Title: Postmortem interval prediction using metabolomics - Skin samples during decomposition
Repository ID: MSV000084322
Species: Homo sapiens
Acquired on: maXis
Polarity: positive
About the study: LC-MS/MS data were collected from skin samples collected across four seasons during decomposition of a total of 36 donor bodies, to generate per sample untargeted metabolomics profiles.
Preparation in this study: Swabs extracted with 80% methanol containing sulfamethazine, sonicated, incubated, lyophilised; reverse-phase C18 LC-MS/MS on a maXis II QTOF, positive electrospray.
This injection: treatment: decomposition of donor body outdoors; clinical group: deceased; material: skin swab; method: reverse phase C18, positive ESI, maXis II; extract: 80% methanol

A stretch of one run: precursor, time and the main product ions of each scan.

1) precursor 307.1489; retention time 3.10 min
81.0704:5 118.0883:5 144.0937:5 189.1141:6 271.1004:5 273.1858:6 289.1213:5 291.1239:5 305.1281:27 307.1510:100

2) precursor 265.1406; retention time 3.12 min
107.0414:5 121.1035:5 173.0587:5 193.0839:5 194.9923:5 205.0806:8 207.1399:7 209.1206:13 231.1206:5 265.1390:100

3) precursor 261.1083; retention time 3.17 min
107.0491:88 109.0578:54 130.0702:63 144.0970:42 182.1481:47 184.1391:40 220.0199:47 241.1250:52 242.1549:100 245.1299:57

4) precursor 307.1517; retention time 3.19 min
128.1116:4 139.1189:4 167.1110:6 178.0620:4 191.1093:7 235.1435:6 277.1077:7 305.0942:6 305.2182:4 307.1505:100

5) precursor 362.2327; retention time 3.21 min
125.0910:4 163.0763:19 181.0452:8 225.0650:4 263.0841:6 342.2586:6 344.2017:4 360.1954:5 360.2549:5 362.2314:100

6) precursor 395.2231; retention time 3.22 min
89.0565:73 133.0780:64 155.1077:74 171.1199:72 195.0368:70 239.0860:83 254.1697:70 372.1342:91 393.1512:78 393.1868:100

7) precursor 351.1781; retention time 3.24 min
151.0354:9 163.0770:9 188.1397:9 261.1048:10 265.1320:8 333.0855:8 335.2515:8 349.1245:17 349.1771:30 351.1752:100

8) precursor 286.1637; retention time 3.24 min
116.0758:19 147.1208:26 183.0474:20 201.0120:18 210.0359:17 253.0742:21 253.0910:28 268.1371:31 271.1175:19 286.1626:100

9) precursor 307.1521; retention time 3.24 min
125.0668:8 133.0586:9 137.1003:8 214.1347:13 247.1454:9 288.2065:15 289.1743:13 291.1802:8 305.0833:8 307.1503:100

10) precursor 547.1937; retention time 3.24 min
233.0790:11 235.0814:6 261.1061:5 271.1238:3 335.1605:3 337.0323:4 337.1050:100 338.0927:12 338.1122:15 339.1046:3

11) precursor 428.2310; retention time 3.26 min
155.0717:40 163.1085:52 233.0436:61 233.0725:46 244.1132:56 391.2137:52 410.2636:58 426.2249:63 426.2480:100 426.2921:55

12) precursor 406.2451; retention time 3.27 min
133.0861:70 158.0305:19 177.1146:57 188.1053:24 219.2159:21 221.1358:21 233.0756:100 327.1955:20 334.1638:20 404.2739:21

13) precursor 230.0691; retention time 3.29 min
105.0332:100 149.0568:44 150.0645:90 152.0673:28 160.9852:64 178.9970:28 197.0108:42 212.0955:72 213.1147:29 215.0194:94

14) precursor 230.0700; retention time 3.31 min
105.0351:100 145.0179:20 148.1321:17 150.0647:29 163.0176:17 179.0020:23 197.0097:42 211.0663:18 215.0193:72 216.0280:18

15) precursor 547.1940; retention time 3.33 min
233.0798:11 234.0787:3 335.1807:3 337.1034:100 337.2043:2 338.1079:19 339.1597:3

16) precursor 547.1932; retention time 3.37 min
221.0612:2 233.0789:17 234.0814:2 247.0864:2 335.1828:6 337.1041:100 337.1653:3 338.1065:27 339.1115:6

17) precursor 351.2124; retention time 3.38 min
93.0758:10 180.1101:9 235.0900:10 293.1383:15 334.2065:12 349.0489:14 349.1191:9 349.1525:27 349.2118:16 351.2123:100

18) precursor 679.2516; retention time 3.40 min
251.1441:8 335.1940:10 337.0269:10 337.1006:41 338.1068:13 351.1742:13 363.1840:14 365.1319:100 366.1342:30 367.2037:12

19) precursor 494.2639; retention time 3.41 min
133.0889:20 177.1127:17 187.1093:14 234.0790:14 281.1328:17 281.1703:16 283.1570:33 285.0612:18 365.1527:20 494.2675:100

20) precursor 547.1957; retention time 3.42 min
233.0787:19 234.0870:2 283.0256:2 335.1461:3 337.1044:100 337.1639:4 338.1067:23 339.1152:2

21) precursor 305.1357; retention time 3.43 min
141.0928:8 149.0598:8 181.0471:10 182.0716:8 185.1115:8 242.0522:10 253.9780:9 259.1747:11 303.1719:8 305.1378:100

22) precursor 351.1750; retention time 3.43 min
165.0935:19 235.0966:100 237.1567:18 251.1062:18 293.1270:23 307.1382:21 333.1920:20 335.2299:26 349.0762:28 349.1666:48

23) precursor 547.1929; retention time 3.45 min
233.0805:15 237.0844:2 335.1463:4 335.1800:4 337.1031:100 338.1060:19 339.1110:3

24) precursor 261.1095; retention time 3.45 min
149.0909:76 174.1020:62 179.1812:66 186.2004:87 200.2005:100 203.0490:75 225.1489:79 242.2134:79 243.1948:64 246.1406:66

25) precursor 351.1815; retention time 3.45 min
95.0480:13 135.0792:15 169.0890:18 235.0631:18 235.0929:25 240.1232:14 332.2217:15 333.1883:20 335.2281:18 351.1794:100

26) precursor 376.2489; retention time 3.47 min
107.0785:5 154.1520:5 185.0931:5 261.1621:6 262.1768:6 281.1232:5 285.0238:5 358.2296:5 374.2516:6 376.2474:100

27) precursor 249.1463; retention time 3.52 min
105.0718:15 143.0875:15 149.0494:18 161.0924:15 189.1189:13 229.1352:16 230.1008:17 230.1485:38 231.1499:18 249.1426:100

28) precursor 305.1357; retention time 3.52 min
105.0322:4 159.0954:4 251.0973:4 259.0528:5 267.1687:10 268.1656:5 287.1216:4 287.1960:5 303.2043:6 305.1317:100

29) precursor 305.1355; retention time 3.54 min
163.1119:20 165.1317:22 174.0833:21 215.0284:16 245.0996:15 268.1432:16 269.1627:15 285.0933:17 303.1354:21 305.1330:100

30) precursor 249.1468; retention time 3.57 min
107.0707:9 113.0198:7 161.0449:9 173.1095:9 203.0858:7 207.0991:8 209.1215:6 215.0197:13 233.1488:8 249.1440:100

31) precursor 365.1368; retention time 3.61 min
86.0959:2 175.1198:2 209.1221:2 223.0970:2 245.1250:3 329.1750:2 331.1960:2 346.1787:2 363.1783:15 365.1348:100

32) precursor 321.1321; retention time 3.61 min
123.0136:12 123.0405:18 151.1110:11 175.1517:10 221.0786:13 265.2239:10 303.0761:12 303.1197:16 319.1075:13 321.1337:100

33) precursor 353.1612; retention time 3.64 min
162.0862:21 181.0426:19 181.0589:19 213.1269:21 274.1506:21 296.2305:20 335.1977:26 351.1553:46 351.1754:57 351.2170:100

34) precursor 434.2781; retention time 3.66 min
89.0562:37 133.0817:52 177.1069:41 223.1059:44 227.1296:49 233.0804:100 262.1048:38 416.2938:59 432.2360:38 434.2785:92

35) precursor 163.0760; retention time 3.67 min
105.0331:49 105.0824:3 128.0599:14 163.0777:100

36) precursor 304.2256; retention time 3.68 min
103.0570:7 158.1102:9 161.1335:10 175.1597:8 179.0701:8 195.0893:8 257.1736:10 260.0439:9 285.2149:8 304.2294:100

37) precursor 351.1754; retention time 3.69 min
124.9950:28 183.0784:38 193.1282:28 275.2040:38 297.1844:38 315.1945:46 333.1655:53 349.0866:31 349.1793:92 349.1968:100

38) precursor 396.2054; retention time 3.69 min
149.0635:21 162.0779:21 165.0747:20 172.1083:24 185.1209:24 191.1589:24 193.1664:25 269.0948:22 377.1649:27 396.2047:100

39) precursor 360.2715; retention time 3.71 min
95.0853:18 161.0650:17 163.0840:25 196.1333:15 246.1385:15 246.1646:35 325.2044:19 342.2624:17 358.2755:26 360.2697:100

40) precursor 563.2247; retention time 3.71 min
243.1285:5 249.1064:16 250.1176:7 265.0960:4 320.0855:4 337.1001:100 338.0829:11 338.1083:15 338.2085:6 342.1266:4

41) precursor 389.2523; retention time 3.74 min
85.0357:8 114.1042:8 217.0800:22 221.1234:8 337.0565:9 351.1118:11 373.1900:11 387.1856:10 387.2358:25 389.2509:100

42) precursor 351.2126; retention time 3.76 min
161.1355:3 164.0762:3 169.0999:3 182.9972:3 183.0280:3 207.1017:3 333.1876:3 349.1705:22 349.2036:10 351.2093:100

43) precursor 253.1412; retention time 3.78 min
83.0495:54 112.0454:69 150.0179:80 161.1010:81 166.1391:49 233.1250:68 234.1646:98 235.0976:79 235.1457:100 237.1598:56

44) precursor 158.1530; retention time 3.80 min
88.0740:5 95.0813:14 97.0680:8 113.0709:13 113.0956:13 139.0192:9 158.1521:100

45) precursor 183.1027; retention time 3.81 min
96.9874:62 107.0845:69 134.9658:57 137.0561:52 147.0948:87 158.0351:53 165.0963:65 166.1110:15 167.1011:100 176.1154:73

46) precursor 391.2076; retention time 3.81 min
107.0893:15 113.0902:21 122.9956:15 168.0904:16 173.1320:17 233.0831:23 371.1953:22 389.1939:55 389.2428:28 391.2084:100

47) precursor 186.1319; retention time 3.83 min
79.0216:21 99.0650:24 117.0219:25 125.0790:22 157.1232:23 158.1541:23 163.1175:100 181.1317:70 182.1190:26 186.1311:59

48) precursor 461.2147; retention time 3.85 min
161.0985:42 221.0827:53 233.0711:98 235.0815:36 251.0859:37 251.1285:70 256.1573:100 289.1037:43 425.2446:37 461.2106:39

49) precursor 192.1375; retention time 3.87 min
105.0514:18 105.0695:24 111.0719:17 122.0952:13 133.1012:18 145.0898:13 151.1027:11 173.0545:12 175.1397:19 192.1408:100

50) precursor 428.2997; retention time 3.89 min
86.1004:7 116.0704:100 133.0907:7 175.0824:8 217.0399:7 222.1233:7 410.2808:26 412.2872:7 426.3289:7 428.3021:70

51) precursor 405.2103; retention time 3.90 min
97.1003:22 164.0851:20 213.1141:30 227.1311:43 231.1224:46 245.1444:38 386.2400:22 387.1957:100 403.1730:39 403.2079:22

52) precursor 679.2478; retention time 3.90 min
219.1325:6 335.1881:6 337.0537:5 337.1026:50 338.1028:17 357.2188:5 365.1360:100 366.1315:15 367.1251:6 367.2145:5

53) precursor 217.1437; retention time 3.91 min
97.0692:6 105.0373:9 111.1101:7 135.1152:11 139.0724:8 153.1227:10 183.1112:9 197.0092:7 199.1391:10 217.1409:100

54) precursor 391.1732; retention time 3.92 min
149.0919:16 189.1082:13 203.1249:19 217.1474:16 231.1106:14 245.1334:14 373.1838:16 373.2420:14 389.1868:27 391.1740:100

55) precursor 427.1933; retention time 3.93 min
116.0707:36 215.1632:22 239.1233:18 335.1694:20 335.2134:20 393.1980:15 411.2081:14 425.1602:23 425.2130:100 425.2845:18

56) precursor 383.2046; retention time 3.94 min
95.0923:25 242.1205:23 259.1248:32 305.1754:21 365.2234:26 366.1175:21 367.2454:26 381.1923:46 381.2574:33 383.1996:100

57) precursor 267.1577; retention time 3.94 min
134.1060:85 149.0970:94 153.0222:82 155.0024:95 161.0548:91 181.1003:100 193.1631:89 197.0029:82 231.1107:94 259.0914:82

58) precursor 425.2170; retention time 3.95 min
116.0747:42 180.9731:26 192.0745:18 293.2070:20 335.2192:25 387.2204:19 409.2012:18 423.2119:27 423.2329:23 425.2148:100

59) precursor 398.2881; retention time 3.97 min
112.0760:16 149.0553:17 194.1620:8 212.0977:7 212.1634:21 268.1910:17 277.2163:7 284.1869:10 396.2330:7 398.2908:100

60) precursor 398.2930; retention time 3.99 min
145.0511:17 149.0602:97 189.0721:35 193.0784:34 233.0876:18 238.1404:13 284.1862:15 293.0961:34 396.2325:19 398.2880:100

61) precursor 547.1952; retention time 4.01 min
155.0954:5 233.0767:13 261.1087:26 307.1364:7 308.1829:5 309.2031:12 337.1021:100 338.1075:23 545.2607:6 545.2928:5

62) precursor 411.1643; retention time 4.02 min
99.0816:28 123.0830:24 163.0672:26 180.1392:29 199.1311:21 211.1462:20 255.1360:25 351.1313:27 409.2701:35 411.1617:100

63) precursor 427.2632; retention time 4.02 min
107.0894:54 111.0494:27 116.0729:100 121.1097:28 163.0767:37 171.1166:34 228.1636:29 326.6696:28 327.2277:28 425.2434:72

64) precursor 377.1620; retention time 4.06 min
105.0373:15 160.9897:6 179.0038:9 215.0218:9 258.1000:100 277.0740:6 295.0863:13 313.0966:12 314.0981:9 375.1837:8

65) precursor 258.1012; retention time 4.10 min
105.0368:32 163.0743:34 164.0743:31 179.0025:30 197.0127:63 215.0225:100 240.1275:42 240.1922:40 241.1758:25 258.0995:92

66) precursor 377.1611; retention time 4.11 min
105.0352:6 160.9909:13 178.9924:6 197.0129:16 215.0206:10 258.0987:100 259.1030:8 277.0738:6 295.0857:20 313.0936:12

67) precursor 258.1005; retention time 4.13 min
163.0733:13 164.0777:11 179.0027:6 197.0102:13 212.1997:5 215.0229:20 240.1314:14 240.1949:100 241.1995:10 258.0989:11

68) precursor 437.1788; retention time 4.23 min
149.0621:24 267.1711:23 295.2127:24 331.6840:22 377.1643:24 409.3142:22 421.2603:23 435.1998:85 435.2364:86 435.2583:100

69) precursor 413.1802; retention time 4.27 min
115.0350:25 149.0586:100 175.1131:54 193.0845:52 203.0916:49 225.1103:24 235.1347:64 295.1547:24 307.1245:27 411.1588:23

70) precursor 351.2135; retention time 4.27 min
107.0899:4 121.0647:5 166.0864:4 245.1970:5 317.1864:4 334.2169:4 349.1458:8 349.1715:10 349.2094:15 351.2110:100

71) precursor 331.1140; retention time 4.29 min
109.1014:4 149.0608:14 150.0668:4 151.0627:3 244.0993:3 275.1963:5 295.2018:5 311.0429:3 329.1900:4 331.1120:100

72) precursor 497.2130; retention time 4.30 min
259.0401:5 259.0940:97 260.0994:14 261.0421:2 261.1077:100 262.1064:12 263.1256:3 495.2562:2 495.2948:3

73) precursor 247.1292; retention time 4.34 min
109.1058:85 111.0059:52 121.0619:57 124.0801:70 145.0869:83 197.0472:100 217.1640:63 227.0812:37 230.1539:60

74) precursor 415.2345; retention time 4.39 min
130.1233:24 193.1185:24 213.1588:31 230.2166:32 235.1385:28 277.2119:26 307.1948:25 399.2378:41 413.2086:27 415.2356:100

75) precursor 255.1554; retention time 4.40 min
105.0357:23 115.0737:44 143.1148:23 163.0493:34 163.0718:100 166.1252:27 237.1434:23 239.1388:37 253.1797:23 255.1547:48

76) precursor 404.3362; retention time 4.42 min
111.0764:6 151.1509:6 209.1935:6 227.1257:6 247.2486:7 265.2455:13 341.1862:7 388.2768:8 390.0840:6 404.3333:100

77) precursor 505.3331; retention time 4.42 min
233.0770:6 261.1130:19 265.1118:4 267.1564:10 277.0692:5 285.0739:8 396.2743:5 503.2560:8 503.3185:5 505.3328:100

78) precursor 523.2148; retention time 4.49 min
201.1281:9 237.1518:4 283.1157:4 286.2776:12 403.1730:13 463.1884:18 464.1978:6 521.3080:8 521.3518:7 523.2145:100

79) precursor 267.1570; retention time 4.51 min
96.0918:19 151.1131:20 179.1485:22 205.1968:21 218.9652:20 235.2057:20 249.1500:24 250.1795:19 265.2565:18 267.1552:100

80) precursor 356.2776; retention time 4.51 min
107.0888:25 149.0570:22 161.0646:19 175.1437:24 318.2032:18 337.1882:23 340.2286:18 354.1747:20 354.2340:34 356.2815:100

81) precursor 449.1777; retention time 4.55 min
233.0794:10 245.1372:10 276.1941:7 333.0997:10 447.1874:8 447.2404:7 447.2835:10 447.3146:8 447.3310:6 449.1769:100

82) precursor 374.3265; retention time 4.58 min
105.0348:72 109.0999:62 149.0597:100 163.0411:64 173.1205:50 201.0051:57 265.2485:61 277.2216:46 372.1476:64 372.2117:46

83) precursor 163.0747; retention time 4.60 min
105.0346:53 107.0444:6 119.0003:7 132.9578:6 163.0733:100

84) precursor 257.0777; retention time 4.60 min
140.1159:26 156.0739:25 163.0286:28 163.0742:100 167.1086:20 193.0025:22 213.0845:23 215.0224:17 223.1115:20 239.1266:16

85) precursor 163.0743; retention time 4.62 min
95.0882:2 105.0327:7 114.9514:6 121.0249:5 163.0731:100

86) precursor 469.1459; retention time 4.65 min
141.0856:21 143.1026:22 183.1311:22 213.1131:21 233.0782:66 261.1029:100 262.1080:26 300.2899:23 336.2656:21 407.1655:22

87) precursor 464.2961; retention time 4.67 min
97.0263:31 109.0998:31 151.1134:67 169.0694:61 170.0806:100 301.2588:29 432.2794:65 444.3377:47 462.3309:60 464.2986:56

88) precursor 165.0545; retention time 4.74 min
105.0379:6 121.0290:16 121.9273:7 165.0505:100

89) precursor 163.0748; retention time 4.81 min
105.0368:19 163.0766:100

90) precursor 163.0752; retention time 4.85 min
105.0347:24 106.0413:5 163.0776:100

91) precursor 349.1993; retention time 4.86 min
191.1120:6 210.1541:6 223.0928:6 235.1376:7 277.1362:17 278.2252:6 347.1318:7 347.1839:11 347.2187:8 349.1955:100

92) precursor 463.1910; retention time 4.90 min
99.0347:4 168.0635:4 180.1533:4 227.0567:4 243.0803:11 341.1650:4 397.0586:4 461.2142:5 461.2519:5 463.1963:100

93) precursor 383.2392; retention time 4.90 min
91.0565:53 207.1404:73 221.1565:52 257.1249:57 293.2035:56 364.2167:69 365.2254:55 365.2415:67 381.2034:50 381.2295:100

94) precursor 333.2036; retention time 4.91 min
91.0613:6 149.0616:38 150.0629:6 173.1098:11 233.2297:8 251.2372:7 279.1951:9 279.2292:15 331.1821:8 333.1998:100

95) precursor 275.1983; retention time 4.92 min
97.0641:86 105.0718:57 109.0988:47 119.0794:55 121.0979:47 163.1124:76 163.1363:47 175.1487:100 185.1192:46 257.1934:47

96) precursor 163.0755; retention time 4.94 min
93.0736:19 105.0342:100 106.0262:19 128.0575:33

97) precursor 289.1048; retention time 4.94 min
97.0677:12 105.0704:10 123.0811:8 137.1249:11 139.0367:8 179.1054:8 211.1652:7 233.0710:8 269.1517:8 289.1046:100

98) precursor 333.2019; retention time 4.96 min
91.0577:2 131.0919:2 149.0607:27 150.0488:5 163.0392:2 173.1230:2 243.1945:2 279.2365:3 313.1061:2 333.2000:100

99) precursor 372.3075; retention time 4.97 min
90.0523:34 147.1044:17 164.0570:10 201.1255:13 275.1616:11 307.2299:10 355.2148:17 370.2650:10 370.3143:9 372.3062:100

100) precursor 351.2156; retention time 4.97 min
171.0829:23 182.1317:23 184.1135:24 223.1168:27 260.1988:23 333.1871:28 333.2196:30 335.2314:31 349.1562:43 349.1973:100
